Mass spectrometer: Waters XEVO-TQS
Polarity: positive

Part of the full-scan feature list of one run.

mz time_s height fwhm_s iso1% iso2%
760.299 10 2.7e7 13 - -
833.650 11 2.7e7 11 - -
535.757 13 2.6e7 9 - -
240.202 15 2.8e7 13 - -
833.906 17 2.6e7 18 - -
833.586 19 2.8e7 17 - -
686.499 21 2.7e7 7 - -
683.362 22 2.8e7 8 - -
240.330 23 2.9e7 23 - -
326.433 24 3.0e7 19 - -
833.458 24 2.7e7 7 - -
832.306 26 2.9e7 57 - -
760.299 27 2.5e7 9 - -
535.757 30 2.8e7 35 - -
833.842 31 2.9e7 42 - -
536.205 31 2.7e7 7 - -
694.756 32 2.8e7 14 - -
715.430 33 2.5e7 14 - -
334.692 34 2.8e7 10 - -
694.628 37 3.0e7 22 - -
833.778 37 2.9e7 11 - -
612.313 37 2.9e7 41 - -
240.330 42 2.5e7 8 - -
760.299 43 2.6e7 16 - -
535.821 45 2.8e7 42 - -
833.906 45 2.6e7 10 - -
757.419 49 3.0e7 56 - -
734.312 51 2.8e7 24 - -
536.077 53 3.0e7 49 - -
833.138 54 2.9e7 39 - -
737.001 55 2.6e7 9 - -
833.778 56 2.5e7 9 - -
833.458 57 2.7e7 9 - -
715.366 58 3.0e7 22 - -
536.141 58 2.8e7 11 - -
833.906 58 2.7e7 8 - -
736.937 58 2.5e7 6 - -
535.885 61 2.8e7 41 - -
535.949 62 2.8e7 50 - -
833.074 63 2.9e7 67 - -
694.756 65 2.6e7 13 - -
737.065 67 2.7e7 15 - -
326.433 69 3.2e7 41 - -
760.299 69 2.5e7 13 - -
694.692 70 2.8e7 18 - -
715.430 72 2.8e7 14 - -
694.628 73 2.8e7 18 - -
536.141 73 2.5e7 9 - -
734.376 73 2.5e7 6 - -
240.458 77 2.3e7 5 - -
240.074 78 3.0e7 6 - -
240.266 78 2.8e7 8 - -
536.077 81 3.0e7 9 - -
831.602 81 3.0e7 13 - -
760.235 81 2.9e7 13 - -
832.370 81 2.8e7 11 - -
832.818 81 2.7e7 13 - -
759.403 82 3.2e7 11 - -
686.435 82 3.1e7 14 - -
832.306 82 2.8e7 13 - -
535.885 82 2.7e7 9 - -
686.371 83 3.3e7 13 - -
832.242 83 3.0e7 14 - -
612.313 83 2.8e7 9 - -
831.538 83 2.8e7 9 - -
757.419 83 2.8e7 10 - -
831.666 85 3.2e7 11 - -
832.626 85 3.0e7 9 - -
832.754 85 2.9e7 10 - -
832.562 85 2.9e7 13 - -
832.690 85 2.9e7 13 - -
832.498 85 2.9e7 10 - -
535.821 85 2.7e7 8 - -
833.074 85 2.6e7 8 - -
833.138 85 2.5e7 9 - -
535.949 86 2.8e7 8 - -
714.406 86 2.8e7 9 - -
832.434 86 2.7e7 8 - -
694.628 86 2.6e7 8 - -
734.376 86 2.6e7 5 - -
734.312 87 3.3e7 25 - -
536.013 87 2.7e7 8 - -
833.010 88 2.7e7 13 - -
515.850 91 4.0e7 89 - -
459.775 93 5.7e7 11 - -
487.749 93 3.9e7 6 - -
487.813 93 3.5e7 5 - -
515.914 93 3.1e7 5 - -
459.839 94 3.8e7 5 - -
326.433 94 3.2e7 18 - -
362.666 95 4.7e7 81 - -
388.208 95 4.1e7 7 - -
388.336 95 4.0e7 7 - -
388.400 95 3.9e7 9 - -
388.080 95 3.6e7 8 - -
388.272 95 3.6e7 9 - -
388.016 95 3.6e7 6 - -
388.144 95 3.5e7 9 - -
388.464 95 3.3e7 8 - -
387.952 95 3.2e7 8 - -
388.592 95 3.2e7 5 - -
387.888 95 3.1e7 6 - -
326.369 95 2.7e7 5 - -
326.305 95 2.5e7 6 - -
240.266 96 5.1e7 13 - -
240.394 96 5.0e7 11 - -
240.330 96 4.9e7 13 - -
240.138 96 4.6e7 27 - -
240.074 96 4.6e7 14 - -
240.202 96 4.5e7 29 - -
359.594 96 4.4e7 81 - -
240.010 96 4.0e7 18 - -
239.946 96 3.8e7 14 - -
240.458 96 3.7e7 11 - -
239.818 96 3.7e7 8 - -
239.882 96 3.6e7 14 - -
240.522 96 3.6e7 6 - -
239.754 96 3.4e7 8 - -
388.528 96 2.9e7 5 - -
334.756 96 2.8e7 5 - -
362.730 96 2.8e7 5 - -
326.113 96 2.6e7 5 - -
334.692 97 4.4e7 43 - -
305.692 97 3.1e7 9 - -
408.629 103 2.0e7 8 - -
409.525 105 2.1e7 9 - -
833.970 106 2.8e7 23 - -
832.690 107 3.5e7 130 - -
833.074 107 3.4e7 117 - -
833.842 107 3.4e7 33 - -
833.010 107 3.3e7 93 - -
832.370 107 3.3e7 156 - -
712.550 107 3.1e7 27 - -
832.306 107 3.1e7 62 - -
834.034 107 3.0e7 26 - -
833.586 107 3.0e7 27 - -
833.906 107 2.9e7 22 - -
833.394 107 2.9e7 10 - -
833.714 107 2.8e7 10 - -
834.098 107 2.8e7 13 - -
760.363 107 2.7e7 27 - -
536.205 107 2.7e7 26 - -
834.162 107 2.5e7 9 - -
737.001 109 5.3e7 15 - -
737.193 109 4.5e7 15 - -
736.680 109 4.5e7 21 - -
736.617 109 4.4e7 7 - -
737.257 109 4.1e7 6 - -
736.553 109 4.0e7 10 - -
712.486 109 3.6e7 136 - -
737.385 109 3.5e7 6 - -
760.171 109 3.4e7 172 - -
694.564 109 3.4e7 134 - -
832.626 109 3.3e7 144 - -
831.538 109 3.3e7 127 - -
832.562 109 3.3e7 125 - -
832.882 109 3.3e7 156 - -
737.449 109 3.1e7 5 - -
694.948 109 2.9e7 24 - -
535.821 109 2.9e7 50 - -
760.299 109 2.9e7 56 - -
833.138 109 2.8e7 34 - -
833.650 109 2.8e7 41 - -
327.394 109 2.7e7 14 - -
535.693 109 2.6e7 21 - -
612.377 109 2.6e7 26 - -
833.266 109 2.5e7 9 - -
736.809 110 5.2e7 22 - -
736.873 110 5.1e7 15 - -
736.745 110 4.8e7 25 - -
737.065 110 4.7e7 25 - -
736.937 110 4.7e7 21 - -
737.129 110 4.6e7 19 - -
832.946 110 3.8e7 146 - -
737.321 110 3.5e7 5 - -
757.419 110 3.5e7 30 - -
832.498 110 3.4e7 126 - -
831.602 110 3.4e7 154 - -
736.488 110 3.4e7 5 - -
832.434 110 3.3e7 118 - -
832.242 110 3.2e7 143 - -
694.884 110 3.1e7 24 - -
694.628 110 3.1e7 45 - -
737.769 110 3.0e7 5 - -
833.778 110 3.0e7 54 - -
831.474 110 2.9e7 21 - -
694.756 110 2.9e7 31 - -
834.226 110 2.7e7 8 - -
760.235 111 3.1e7 57 - -
536.141 111 2.8e7 16 - -
833.458 112 2.8e7 26 - -
694.820 113 2.7e7 29 - -
585.045 113 2.6e7 7 - -
515.850 114 3.6e7 32 - -
715.174 115 4.0e7 115 - -
487.749 115 3.1e7 5 - -
585.173 115 2.9e7 9 - -
715.366 115 2.8e7 13 - -
485.764 117 4.2e7 127 - -
487.685 117 3.6e7 123 - -
